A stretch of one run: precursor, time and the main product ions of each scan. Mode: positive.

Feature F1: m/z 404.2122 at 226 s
[[401.6965,100] [401.2193,40] [165.0578,36] [328.1714,36] [312.0291,35] [392.2029,34]]

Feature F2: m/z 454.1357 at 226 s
[[418.1004,100] [436.1155,75] [419.1059,39] [437.1164,17] [454.1301,16] [390.1073,11] [362.1128,10] [283.0785,6] [180.1002,6] [259.0892,6] [392.1906,6] [331.0671,6] [265.1756,6] [451.2202,6]]

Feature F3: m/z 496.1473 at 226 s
[[180.0664,100] [162.0566,46] [299.0663,44] [317.0779,22] [281.0564,19] [136.0375,14] [318.0812,12] [476.2693,11] [181.0719,11] [300.0735,11] [339.1006,9] [477.2695,9] [475.2619,7] [325.0783,7]]

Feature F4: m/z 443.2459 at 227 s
[[440.7293,100] [440.2269,74] [441.2313,26] [133.0865,14] [89.0598,13] [349.1882,9] [418.7151,9] [393.2108,8] [437.2360,8] [405.2117,7] [394.2225,6] [144.0801,6] [441.7245,6] [90.0641,6]]

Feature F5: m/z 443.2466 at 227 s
[[440.2266,100] [440.7303,74] [441.2299,28] [418.2117,14] [133.0883,7] [437.2316,7] [349.1805,6] [418.7198,6] [393.2117,5] [89.0614,5] [166.0914,4]]

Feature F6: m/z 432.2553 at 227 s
[[273.1237,100] [349.1847,27] [89.0605,23] [393.2090,22] [133.0862,20] [305.1600,18] [274.1277,17] [317.1558,12] [216.1251,8] [405.2047,7] [255.1128,7] [217.1073,6] [394.2166,6] [177.1152,6]]

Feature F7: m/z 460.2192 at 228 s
[[299.1036,100] [317.1138,95] [318.1138,20] [300.1051,19] [281.0942,10] [301.1081,4]]

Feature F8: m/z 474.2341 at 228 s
[[317.1140,100] [299.1028,82] [300.1067,20] [318.1181,19] [281.0913,11] [319.1230,5]]

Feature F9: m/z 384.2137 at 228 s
[[347.0646,100] [381.6969,73] [382.2016,63] [133.0879,58] [365.0649,53] [301.0715,39] [349.1555,34] [164.9247,33] [180.1005,33] [279.1038,33]]

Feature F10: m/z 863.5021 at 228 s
[[241.0650,100] [585.3085,91] [226.9536,75]]

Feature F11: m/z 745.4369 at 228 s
[[742.3819,100] [129.0529,97] [741.3712,86] [671.1106,76] [133.0866,74] [706.9749,74] [482.8724,72] [581.1528,71] [206.1783,64] [454.2089,63]]

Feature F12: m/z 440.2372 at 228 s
[[418.2202,100] [437.2374,91] [213.1697,80] [361.1913,69] [422.1642,69] [419.2201,67] [89.0603,58] [217.1038,57] [305.1496,56] [181.1092,53] [390.6898,47] [424.0997,47]]

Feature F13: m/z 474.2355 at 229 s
[[299.1039,100] [317.1140,87] [300.1072,20] [318.1174,18] [281.0929,11] [83.0857,4]]

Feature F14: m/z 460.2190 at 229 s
[[299.1033,100] [317.1134,71] [300.1053,21] [318.1140,19] [281.0918,12]]

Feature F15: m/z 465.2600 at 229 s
[[462.2398,100] [462.7435,60] [463.2477,10] [133.0863,9] [319.1201,8] [89.0585,8] [437.2343,7] [463.7478,6] [188.1022,6] [305.1613,6] [318.1123,6] [393.2184,5] [449.2408,5] [462.3410,4]]

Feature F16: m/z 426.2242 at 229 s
[[273.1232,100] [407.0809,15] [424.1805,13] [367.1108,13] [423.7092,11] [276.0932,11] [180.1012,10] [210.1669,10] [315.0600,10] [340.1566,10] [267.1424,10] [239.0409,10]]

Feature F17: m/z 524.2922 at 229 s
[[521.2650,100] [521.7762,97] [481.2001,41] [522.2657,28]]

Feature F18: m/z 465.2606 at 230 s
[[462.2407,100] [462.7418,70] [463.2449,28] [446.3233,11] [437.2345,11] [440.2207,10] [393.2000,8] [261.1291,7] [319.1170,6] [84.0450,5] [349.1885,5] [300.1029,4] [449.0815,4]]

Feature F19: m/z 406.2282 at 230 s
[[392.0858,100] [404.7113,73] [403.2172,68] [133.0865,58] [404.2094,55] [356.0602,53] [374.0735,53] [193.0856,49] [299.1039,42] [403.7010,40] [321.0994,35]]

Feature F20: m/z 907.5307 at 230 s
[[622.0233,100] [762.5618,78] [287.0734,69] [611.1608,69]]

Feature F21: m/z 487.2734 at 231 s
[[484.2538,100] [484.7542,57] [485.2590,23] [349.1828,10] [89.0596,10] [180.1038,9] [485.7585,8] [393.2112,8] [133.0871,8] [485.1923,7] [215.1366,7] [305.1635,7] [144.0783,6] [84.0826,6]]

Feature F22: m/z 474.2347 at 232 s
[[299.1041,100] [317.1132,77] [300.1068,22] [318.1156,19] [281.0932,7] [437.2403,4]]

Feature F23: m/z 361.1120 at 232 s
[[162.0553,100] [180.0668,50] [134.0596,13] [163.0589,11] [106.0647,10] [164.0611,6] [135.0314,5] [181.0722,4]]

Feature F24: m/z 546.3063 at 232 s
[[529.3054,100] [543.7869,98] [544.2846,69] [543.2973,63] [86.0981,52] [479.2631,41] [303.1142,40] [543.7199,39] [177.1204,37] [340.1581,36] [489.5423,35] [133.0864,35] [543.2208,34] [363.1578,33]]

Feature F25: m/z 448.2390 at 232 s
[[180.1008,100] [445.2159,55] [291.0329,25] [350.1851,23] [170.0945,23] [260.1141,23] [120.0838,21] [422.9034,20] [82.0661,20] [269.0838,20]]

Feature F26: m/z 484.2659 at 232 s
[[133.0868,100] [89.0605,59] [462.2398,47] [166.0893,41] [449.2337,34] [305.1528,29] [437.2411,26] [481.2954,25] [327.1976,24] [393.2103,24] [448.7292,24] [120.0795,23] [426.2079,21] [464.1848,21]]

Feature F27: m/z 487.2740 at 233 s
[[484.2530,100] [484.7576,75] [89.0588,12] [133.0871,9] [393.2152,8] [485.2629,8] [349.1846,7] [462.2470,6] [449.2332,6] [345.1435,5] [159.0813,5] [485.7553,5] [462.7385,5] [485.1408,4]]

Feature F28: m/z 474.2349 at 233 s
[[317.1136,100] [299.1033,97] [300.1070,22] [318.1153,19] [281.0928,9] [301.1086,4] [437.2333,4]]

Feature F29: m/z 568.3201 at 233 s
[[565.3002,100] [565.8015,39] [565.1984,27] [89.0613,26] [110.0736,24] [215.1373,23] [133.0873,22] [566.8035,21] [566.2770,19] [363.9811,16] [463.3119,15] [542.5337,15]]

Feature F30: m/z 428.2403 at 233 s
[[425.7195,100] [133.0882,76] [426.1999,75] [286.1481,67] [347.0616,65] [396.1830,65] [273.1285,57] [317.1959,54] [287.1116,46] [180.1021,45]]

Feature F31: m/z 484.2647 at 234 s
[[133.0871,100] [89.0601,50] [437.2284,21] [252.0899,18] [362.9580,18] [481.2726,18] [289.1380,16] [368.1540,16] [448.0653,15] [449.2619,15]]

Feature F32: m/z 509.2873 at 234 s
[[506.2668,100] [506.7711,72] [507.2672,26] [229.1554,14] [507.7720,14] [177.1151,12] [506.1823,9] [393.2125,9] [133.0860,8]]

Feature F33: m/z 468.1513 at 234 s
[[432.1198,100] [450.1300,60] [433.1242,26] [414.1062,20] [451.1322,18] [434.1198,10] [253.0682,10] [350.1125,9] [378.1088,7] [388.0954,7] [374.0743,7] [393.0780,6] [404.1366,6] [303.0753,6]]

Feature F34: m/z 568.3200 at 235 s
[[565.2977,100] [133.0854,69] [89.0605,68] [565.7985,51] [134.0971,42] [327.2020,39] [151.0994,30] [510.1317,30] [99.0457,29] [566.1331,28] [226.9507,27] [333.0621,25]]

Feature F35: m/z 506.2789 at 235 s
[[133.0881,100] [470.2459,87] [393.2067,82] [247.1328,70] [177.1110,67] [470.7430,66] [361.1837,60] [405.2197,52] [449.2491,50] [424.1809,48] [349.1898,46] [493.5496,46] [462.7246,42]]

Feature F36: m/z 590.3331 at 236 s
[[587.3173,100] [587.8155,96] [588.3184,58] [177.1117,30] [586.8143,29] [89.0599,22] [455.2846,20] [515.5267,19] [221.1395,17] [309.1971,17] [588.8209,17] [572.1828,16] [565.1855,16] [587.2521,16]]

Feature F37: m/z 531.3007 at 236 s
[[528.2814,100] [528.7789,82] [133.0882,23] [529.2793,21] [529.1929,12] [525.2806,12] [305.1582,11] [177.1064,11] [529.7878,11] [89.0588,11] [481.2604,10] [180.1047,9] [280.0677,9] [492.6742,8]]

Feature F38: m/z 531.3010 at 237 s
[[528.2805,100] [528.7794,87] [529.2873,38] [525.2803,14] [529.7786,12] [136.0757,11] [133.0869,10] [513.2521,9] [369.2316,9] [89.0600,8]]

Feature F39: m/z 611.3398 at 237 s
[[608.3198,100] [609.3266,54] [303.0853,46] [608.8182,39] [609.8234,22] [475.0622,17] [133.0877,15] [468.0938,15] [180.1055,15] [393.2191,15] [95.0526,14] [590.2764,12] [89.0612,12] [219.1239,12]]

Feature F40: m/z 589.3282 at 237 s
[[133.0861,100] [177.1106,21] [89.0593,20] [587.8094,16] [586.3069,15] [586.8033,12] [157.0857,11] [283.1751,10] [111.0438,9] [195.1191,9] [377.1981,8] [587.3098,8] [489.2933,8] [91.0753,8]]

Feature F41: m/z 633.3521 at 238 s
[[631.3320,100] [630.3366,85] [133.0865,52] [157.0991,38] [375.2056,37] [622.0258,35] [630.8420,35] [600.9003,34] [171.1150,33] [171.0676,31] [415.1339,31] [482.1576,30]]

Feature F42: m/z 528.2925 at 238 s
[[177.1104,100] [133.0846,87] [89.0615,74] [481.2557,65] [525.2941,65] [510.2863,57] [401.7841,50] [232.1428,42] [348.1058,39] [350.8885,39] [499.2545,37]]

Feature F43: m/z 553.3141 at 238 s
[[550.2941,100] [550.7953,71] [551.7969,48] [551.2924,32] [313.1808,22] [133.0869,19] [349.1715,19] [550.2115,19] [80.9485,17] [408.1099,17] [546.9868,16] [387.0849,16] [312.1427,15] [437.1622,14]]

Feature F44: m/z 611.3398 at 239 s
[[609.3212,100] [608.3168,61] [608.8164,59] [133.0856,58] [177.1111,33] [195.1221,23] [283.1748,21] [89.0611,19] [221.1441,17] [203.1194,17] [239.1514,16] [609.7767,15] [587.2614,13] [595.2866,13]]

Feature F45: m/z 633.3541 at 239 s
[[630.3332,100] [631.3373,91] [631.8339,72] [630.8323,62] [177.1119,30] [622.3453,20] [136.0764,16] [217.1142,16] [89.0646,16] [344.0604,15] [239.1559,13] [630.2213,13] [221.1400,13] [481.2417,13]]

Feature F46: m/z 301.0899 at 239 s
[[124.0405,100] [106.0294,35] [180.1019,17] [161.0589,10] [263.0861,6] [78.0360,6] [123.1048,5] [299.1720,5]]

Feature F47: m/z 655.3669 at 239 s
[[653.3428,100] [652.3365,96] [133.0864,88] [652.8423,64] [653.2472,54] [177.1120,48] [288.9162,48] [549.1069,46] [195.1224,41] [520.6766,41] [527.0707,39] [515.9358,38] [549.8062,38] [327.1965,36]]

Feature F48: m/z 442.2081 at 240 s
[[406.1776,100] [424.1883,94] [407.1782,41] [285.0878,33] [267.0801,26] [138.0929,21] [299.1011,20] [303.1012,19] [180.0998,17] [379.1640,17] [225.0665,16] [425.1865,16] [245.1399,16] [389.1559,16]]

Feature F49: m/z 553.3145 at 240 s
[[551.2928,100] [221.1384,74] [89.0590,62] [133.0883,61] [550.2841,51] [177.1129,48] [429.9652,45] [534.2664,41] [491.2219,41] [437.2313,38] [166.0869,38] [319.1020,37]]

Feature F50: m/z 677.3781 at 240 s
[[674.8596,100] [674.3452,68] [133.0868,65] [89.0608,60] [675.3525,54] [675.8390,50] [674.2726,46] [498.2343,39] [611.0278,39] [299.0113,38] [426.0364,35]]

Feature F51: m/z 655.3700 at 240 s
[[652.3410,100] [652.8433,57] [653.3466,55] [653.8480,51] [133.0867,46] [652.3958,42] [622.0389,24] [219.1216,21] [177.1123,20] [592.3833,20] [287.1506,18] [393.2073,17] [653.4150,17] [636.3040,17]]

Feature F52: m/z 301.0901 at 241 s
[[124.0409,100] [106.0296,28] [125.0438,14] [180.1042,14] [243.1568,6] [246.9353,6] [133.0627,6] [238.9231,6] [199.0706,5] [200.1043,5] [93.0939,5]]

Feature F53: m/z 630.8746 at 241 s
[[133.0869,100] [87.0450,28] [177.1145,27] [89.0618,24] [331.1767,22] [151.1003,20] [137.0586,17] [178.1136,17] [463.2437,15] [467.4111,15] [622.0235,15] [375.2002,15] [622.3560,15] [628.2858,13]]

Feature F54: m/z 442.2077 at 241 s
[[406.1776,100] [424.1867,60] [407.1758,29] [285.0881,15] [303.0979,13] [425.1882,13] [299.1022,12] [267.0816,11] [286.0895,10] [180.1031,9] [388.1704,8] [304.1037,8] [379.1640,7] [225.0671,7]]

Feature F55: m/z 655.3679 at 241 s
[[652.8455,100] [652.3405,98] [653.3420,77] [133.0853,40] [653.8347,28] [481.2569,26] [592.3859,21] [645.8728,21] [89.0610,18] [327.1955,17] [177.1160,15] [365.2167,15] [605.2836,15] [593.3831,14]]

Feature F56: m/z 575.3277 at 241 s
[[572.3129,100] [133.0865,64] [261.1312,47] [177.1116,36] [290.1568,27] [573.1903,26] [572.8046,25] [270.0945,25] [347.1470,24] [493.1963,24] [557.2250,22] [137.0631,22] [180.1024,22] [421.2232,21]]

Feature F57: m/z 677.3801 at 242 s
[[674.3612,100] [674.8569,64] [177.1141,19] [675.3554,19] [329.1671,17] [393.2096,16] [515.0797,16] [568.2587,15] [675.2876,14] [89.0618,14] [575.2009,14] [675.8495,13]]

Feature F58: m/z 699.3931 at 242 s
[[696.8716,100] [644.0134,82] [696.3746,79] [697.3701,78] [133.0838,72] [327.1986,31] [545.1519,31] [686.7628,31] [577.2719,30] [283.1760,29]]

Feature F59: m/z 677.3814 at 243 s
[[675.3625,100] [674.3573,97] [674.8610,96] [133.0859,78] [675.8568,63] [89.0612,32] [177.1161,28] [481.2604,24] [622.0218,22] [667.3712,20] [180.1064,18] [345.1753,18] [175.0951,17] [117.0886,16]]

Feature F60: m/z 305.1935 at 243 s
[[180.1026,100] [120.0819,40] [124.0763,36] [121.0879,29] [108.0824,28] [95.0872,22] [138.0905,19] [245.1709,16] [232.1596,8] [166.0877,7] [246.1741,7] [93.0670,6] [167.0981,6] [181.1017,6]]

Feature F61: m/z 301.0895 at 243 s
[[124.0403,100] [106.0296,49] [125.0420,14] [180.0997,6] [78.0335,5] [107.0287,4]]

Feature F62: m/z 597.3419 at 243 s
[[478.1282,100] [594.3199,63] [106.0273,44] [124.0391,38] [395.1137,22] [595.3379,18] [292.1060,16] [393.2204,15] [180.1039,15] [477.7182,14]]

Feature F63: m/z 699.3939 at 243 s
[[644.0081,100] [696.8750,56] [133.0845,54] [696.3561,41] [697.3672,40] [697.8759,29] [87.0429,24] [134.0901,22] [658.8746,22] [507.2903,21]]

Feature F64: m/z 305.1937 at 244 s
[[180.1033,100] [124.0767,42] [138.0914,31] [120.0824,29] [108.0823,29] [95.0870,22] [162.0921,20] [121.0867,16] [245.1626,12] [109.0859,9] [172.1143,8] [106.0656,7] [181.1052,7] [80.0495,7]]

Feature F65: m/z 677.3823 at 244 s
[[674.3536,100] [674.8533,57] [89.0604,43] [133.0888,41] [177.1126,39] [675.3553,34] [284.1764,31] [87.0465,16] [375.2064,16] [622.0145,15] [283.1743,15] [111.0446,15] [507.2832,14] [602.0287,14]]

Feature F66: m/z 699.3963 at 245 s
[[133.0842,100] [696.3671,76] [697.3726,64] [644.0081,61] [696.8748,49] [89.0607,42] [697.8709,38] [177.1109,25] [283.1808,22] [243.1231,21] [688.3760,20] [180.1059,19] [175.0971,18] [415.2504,17]]

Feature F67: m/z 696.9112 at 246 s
[[133.0868,100] [177.1141,50] [89.0600,39] [415.2568,21] [506.1904,19] [201.1108,15] [570.5876,14] [628.6440,14] [199.0997,14] [584.7538,13] [221.1359,13] [219.1266,13] [539.7526,13] [534.2135,12]]

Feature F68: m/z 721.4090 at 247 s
[[718.3792,100] [718.8858,78] [133.0864,76] [177.1120,63] [89.0604,56] [719.4034,45] [719.8884,28] [155.0692,23] [331.1669,22] [689.3887,19] [219.1210,19] [221.1412,19] [116.0689,18] [175.0994,18]]

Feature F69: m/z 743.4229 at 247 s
[[740.3967,100] [740.9016,77] [133.0865,45] [177.1172,43] [644.0044,42] [741.3983,37] [89.0592,31] [309.1906,27] [622.0454,27] [327.6949,25] [641.3923,22] [732.4029,22]]

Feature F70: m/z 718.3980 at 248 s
[[133.0852,100] [89.0611,68] [177.1110,55] [87.0434,44] [221.1432,40] [514.8956,37] [287.1506,36] [715.2762,34] [180.0928,33] [411.1469,29] [556.8108,29] [716.2690,28]]

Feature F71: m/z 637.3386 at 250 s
[[344.1735,100] [343.1678,32] [469.2552,20] [345.1765,20] [512.2380,16] [470.2616,6]]

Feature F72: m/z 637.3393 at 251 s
[[344.1744,100] [343.1651,32] [469.2577,18] [345.1769,17] [512.2419,16] [470.2600,6] [180.1062,5] [513.2438,4]]

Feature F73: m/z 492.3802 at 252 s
[[474.3580,100] [475.3620,30] [128.0716,18] [476.3625,6] [140.1072,4]]

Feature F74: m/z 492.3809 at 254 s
[[474.3576,100] [475.3618,34] [128.0708,21] [476.3642,6]]

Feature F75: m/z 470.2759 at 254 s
[[345.1823,100] [344.1726,20] [468.2502,16] [126.0927,15] [450.1265,15] [166.0871,14] [346.1830,12] [180.1048,11] [285.1539,9] [156.0770,7] [178.0809,7] [83.0875,7] [426.1117,6] [456.3555,6]]

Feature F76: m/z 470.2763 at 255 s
[[345.1800,100] [346.1858,28] [344.1749,16] [166.0878,12] [180.1031,11] [126.0919,10] [347.1867,6] [83.0856,5] [194.0813,5] [303.1728,5]]

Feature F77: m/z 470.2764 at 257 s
[[345.1813,100] [346.1849,26] [166.0871,10] [344.1725,9] [126.0927,8] [285.1595,7] [83.0860,6] [180.1023,5]]

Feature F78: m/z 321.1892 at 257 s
[[108.0815,100] [150.0915,77] [136.0759,50] [168.1023,33] [83.0865,25] [126.0918,24] [178.0862,16] [196.0969,10] [233.1632,10] [122.0963,9] [151.0974,6] [134.0968,6] [166.0846,6] [148.0763,4]]

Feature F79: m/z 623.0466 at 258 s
[[540.0070,100] [180.1023,31] [477.9917,30] [558.0150,26] [475.9949,17] [455.9885,13] [541.0039,12] [393.9731,10] [415.9735,10] [413.9775,8] [331.9539,7] [351.9597,5] [559.0215,5]]

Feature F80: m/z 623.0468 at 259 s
[[540.0068,100] [477.9884,38] [558.0161,27] [475.9955,17] [393.9712,15] [455.9869,15] [541.0070,13] [413.9757,13] [180.1018,12] [415.9734,11] [331.9547,7] [351.9601,7] [478.9891,5] [457.9882,5]]

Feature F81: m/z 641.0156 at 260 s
[[602.0176,100] [305.1829,72] [293.1845,59] [337.1459,52]]

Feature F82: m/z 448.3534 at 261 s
[[430.3319,100] [273.2230,53] [431.3347,34] [161.1336,25] [255.2102,21] [274.2240,13] [383.2927,8] [100.0770,7] [412.3204,6] [147.1177,6] [256.2141,6] [128.0714,5]]

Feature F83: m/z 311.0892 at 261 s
[[156.0771,100] [108.0451,56] [92.0499,27] [156.0119,20] [154.0624,18] [173.0584,11] [157.0817,8] [141.0545,8] [157.0501,7] [126.0666,6] [155.0690,5] [127.0511,5] [230.0789,4]]

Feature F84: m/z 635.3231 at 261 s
[[510.2228,100] [343.1278,31] [511.2294,18] [180.1048,5] [461.1923,5] [344.1277,4] [437.2284,4]]

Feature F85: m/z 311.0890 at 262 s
[[156.0773,100] [108.0450,60] [92.0498,33] [156.0121,27] [154.0612,19] [173.0588,10] [141.0542,7] [155.0673,7] [245.1022,7] [127.0510,6] [65.0387,6] [157.0797,6] [230.0812,5] [109.0476,5]]

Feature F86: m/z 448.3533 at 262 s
[[430.3314,100] [431.3364,36] [273.2221,16] [128.0705,13] [161.1332,10] [255.2124,6] [428.3209,5] [432.3384,5]]

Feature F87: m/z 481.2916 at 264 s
[[307.1701,100] [325.1800,88] [227.1434,57] [445.2584,47] [367.1884,39] [409.2382,38] [283.1694,37] [343.1898,36] [265.1581,35] [279.1758,34] [175.0762,32] [177.0919,31] [173.0977,30] [225.1309,29]]

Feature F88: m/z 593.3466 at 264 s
[[468.2492,100] [343.1666,99] [344.1721,93] [345.1804,67] [469.2537,43] [470.2664,36] [346.1868,17] [471.2724,14] [591.3182,10] [467.2401,7] [466.2365,6] [180.1042,6]]

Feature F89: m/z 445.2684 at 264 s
[[430.3315,100] [431.3375,18] [128.0721,11] [428.3156,10] [100.0768,7] [161.1321,4] [271.2061,4]]

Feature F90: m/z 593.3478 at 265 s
[[344.1720,100] [343.1659,100] [345.1796,37] [468.2496,36] [469.2555,17] [470.2625,14] [591.3191,12] [467.2424,6] [466.2371,5] [346.1812,5] [471.2692,4]]

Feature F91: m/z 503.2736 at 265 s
[[485.2536,100] [488.2745,81] [180.1024,78] [487.2730,78] [501.2324,52] [225.0524,43] [403.0535,38] [84.0451,38] [120.0816,37] [209.1013,37] [320.1348,36] [486.2573,36] [153.1274,35]]

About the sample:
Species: Homo sapiens
Mass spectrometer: maXis
Study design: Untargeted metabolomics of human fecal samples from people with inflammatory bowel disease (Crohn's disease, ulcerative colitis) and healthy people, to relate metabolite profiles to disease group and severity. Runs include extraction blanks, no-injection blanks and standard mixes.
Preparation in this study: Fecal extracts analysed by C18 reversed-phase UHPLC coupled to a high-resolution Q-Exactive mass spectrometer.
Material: feces
Clinical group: ulcerative colitis
Title: IBD Severity Part 2 Human Samples
